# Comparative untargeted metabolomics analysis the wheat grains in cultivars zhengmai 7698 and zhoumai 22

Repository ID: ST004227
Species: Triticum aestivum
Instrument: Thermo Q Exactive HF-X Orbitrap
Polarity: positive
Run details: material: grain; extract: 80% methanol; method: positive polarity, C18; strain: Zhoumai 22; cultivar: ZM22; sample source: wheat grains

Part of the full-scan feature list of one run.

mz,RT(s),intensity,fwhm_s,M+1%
532.136,91,5.7e6,10,-
1031.328,91,4.5e6,8,-
277.001,91,3.9e6,14,-
622.169,91,3.8e6,6,50
119.049,92,1.1e7,8,-
654.227,92,4.3e6,9,27
165.055,93,2.4e7,8,9
147.044,93,8.2e6,11,-
427.076,93,7.1e6,12,-
306.003,93,6.5e6,26,-
435.134,93,5.4e6,10,40
123.044,93,2.8e7,16,8
397.039,93,5.8e6,13,19
264.077,93,4.7e6,19,-
191.039,94,5.3e6,12,-
233.982,94,4.2e6,27,-
133.032,94,1.3e7,9,9
200.044,94,5.2e6,11,-
233.064,94,3.7e6,10,-
258.050,97,7.3e6,14,23
272.567,97,6.5e6,20,-
118.081,98,8.8e6,5,-
219.967,101,3.9e6,14,-
157.011,101,2.2e7,11,5
218.981,101,7.0e6,12,-
321.962,101,6.9e6,7,-
306.997,101,4.8e6,5,-
233.946,102,8.2e6,10,-
277.972,102,5.1e6,12,-
234.954,103,4.7e6,11,-
150.077,103,3.9e6,7,-
118.089,103,1.2e7,5,-
559.092,104,6.0e6,21,25
280.051,104,4.9e6,18,-
281.052,104,4.1e6,20,22
155.070,109,6.9e6,208,-
353.092,112,1.2e7,7,27
684.256,112,5.2e6,7,30
361.078,112,3.9e6,7,37
705.184,113,3.8e6,6,26
118.089,113,5.7e6,3,-
263.171,114,2.8e7,9,12
147.096,114,2.3e7,7,-
128.082,114,6.8e6,8,-
147.089,114,4.3e6,7,-
130.098,115,9.4e6,9,-
303.155,116,4.1e6,7,17
123.055,118,1.1e7,14,8
118.091,118,3.9e6,12,-
112.051,119,4.1e6,6,-
262.129,121,1.2e7,10,12
179.049,121,9.0e6,8,-
330.073,121,8.0e6,7,11
233.059,121,7.6e6,8,-
143.034,121,6.0e6,216,-
291.064,121,4.6e6,8,-
280.139,121,8.6e6,10,12
143.118,122,7.8e6,11,8
294.118,122,3.8e6,12,-
200.128,123,7.6e6,10,11
251.070,126,1.2e7,10,11
133.032,128,1.7e7,12,7
137.046,128,6.7e6,11,-
229.144,129,4.7e6,7,-
160.126,129,4.2e6,14,-
344.091,129,4.0e6,8,-
146.118,131,1.3e7,13,8
256.129,132,6.1e6,7,12
129.018,133,1.5e7,11,-
291.951,133,1.5e7,13,-
437.973,133,1.1e7,8,31
393.983,133,8.7e6,7,13
188.092,133,7.7e6,10,-
147.029,133,6.1e6,11,-
277.972,133,6.1e6,13,-
276.987,133,6.1e6,12,10
294.959,133,5.1e6,11,-
139.003,134,1.7e7,11,8
210.061,134,1.5e7,10,10
111.008,134,6.8e6,11,-
292.960,134,6.0e6,11,-
212.008,134,4.7e6,7,20
228.084,134,5.2e6,8,17
290.135,137,5.1e6,12,14
182.115,138,1.2e7,14,10
152.071,141,7.5e6,12,-
170.081,142,2.4e7,10,9
149.961,142,2.1e7,46,-
154.047,143,5.9e6,10,-
153.041,143,4.2e6,14,-
160.108,144,4.5e6,12,-
113.035,147,2.3e7,14,5
149.961,148,2.2e7,5,-
267.059,148,8.9e6,11,11
245.077,148,4.1e6,12,-
173.140,155,2.0e7,13,8
307.083,155,1.4e7,10,26
136.062,156,1.8e7,14,-
189.992,160,2.6e7,29,5
132.958,160,2.0e7,76,2
196.003,160,1.3e7,60,-
192.008,160,1.0e7,30,-
118.943,160,8.6e6,137,-
175.977,160,6.8e6,125,-
158.974,160,6.3e6,159,-
130.979,160,5.9e6,135,-
161.981,160,5.7e6,31,-
135.945,160,5.2e6,125,-
153.992,160,4.3e6,35,-
181.987,161,2.1e7,36,3
150.969,161,1.5e7,181,-
167.972,161,1.5e7,30,-
191.972,161,8.6e6,62,-
177.956,161,7.6e6,129,-
152.969,161,6.9e6,167,-
227.939,161,6.0e6,132,-
104.964,161,5.3e6,97,-
241.954,161,4.3e6,147,-
208.003,161,4.0e6,133,-
205.988,161,3.9e6,78,-
140.068,161,1.7e7,25,-
115.039,162,4.9e6,8,-
115.039,166,5.5e6,4,-
136.062,167,2.2e7,11,-
140.068,167,2.2e7,5,-
188.056,167,6.3e6,17,7
142.050,167,6.6e6,18,-
170.045,167,5.6e6,16,-
210.038,167,5.5e6,18,9
156.042,167,4.8e6,62,-
136.076,173,2.3e7,15,10
119.049,173,6.2e6,15,9
165.055,173,1.6e7,16,11
147.044,173,5.5e6,16,10
136.062,176,2.5e7,4,-
132.958,178,1.5e7,3,-
144.998,181,4.9e6,180,-
149.961,185,2.1e7,5,-
149.961,192,2.0e7,3,-
132.958,196,1.4e7,3,-
149.961,204,2.0e7,4,-
133.105,205,1.5e7,25,7
132.958,205,1.4e7,4,-
149.961,206,2.1e7,2,-
319.116,209,6.2e6,44,-
290.086,210,5.7e6,19,10
132.958,210,1.5e7,11,-
118.086,213,2.8e7,18,-
149.961,213,2.2e7,6,-
149.961,217,2.2e7,2,-
149.961,222,2.1e7,6,-
171.026,222,5.9e6,19,-
273.095,227,6.5e6,25,10
205.134,228,1.5e7,237,14
149.961,234,2.2e7,10,-
294.155,235,4.6e6,62,13
152.057,236,1.4e7,17,-
276.144,236,5.5e6,66,-
132.958,241,1.4e7,4,-
149.961,241,2.2e7,14,-
423.147,241,4.2e6,21,17
152.057,243,2.1e7,2,-
252.109,244,1.3e7,20,11
176.985,244,6.1e6,142,-
132.958,246,1.4e7,5,2
306.081,246,5.0e6,22,-
152.057,246,2.4e7,5,6
284.099,246,9.8e6,16,12
137.046,246,4.2e6,18,-
123.044,252,1.0e7,107,-
149.961,253,2.2e7,7,-
136.953,253,7.1e6,139,-
132.958,253,1.4e7,8,-
149.961,262,2.2e7,5,-
132.958,271,1.7e7,12,-
116.986,271,1.0e7,14,-
102.971,271,4.0e6,194,-
152.057,272,1.8e7,5,-
199.060,273,1.4e7,210,-
159.013,273,6.9e6,188,-
160.076,273,9.8e6,8,11
132.958,276,1.7e7,30,-
290.086,277,1.8e7,5,11
268.104,277,9.2e6,5,10
160.133,277,4.5e6,13,-
306.060,277,3.8e6,6,-
116.986,279,1.6e7,7,-
203.150,280,2.8e7,6,8
144.066,280,8.0e6,8,6
243.050,280,5.1e6,5,10
619.185,282,1.4e7,5,26
168.063,282,1.0e7,7,7
127.050,282,8.8e6,4,-
128.071,282,4.0e6,11,-
399.126,282,8.2e6,6,18
191.118,282,6.4e6,212,12
299.110,282,6.0e6,5,13
166.985,283,7.8e6,37,-
196.131,283,6.7e6,11,10
123.081,283,5.6e6,11,-
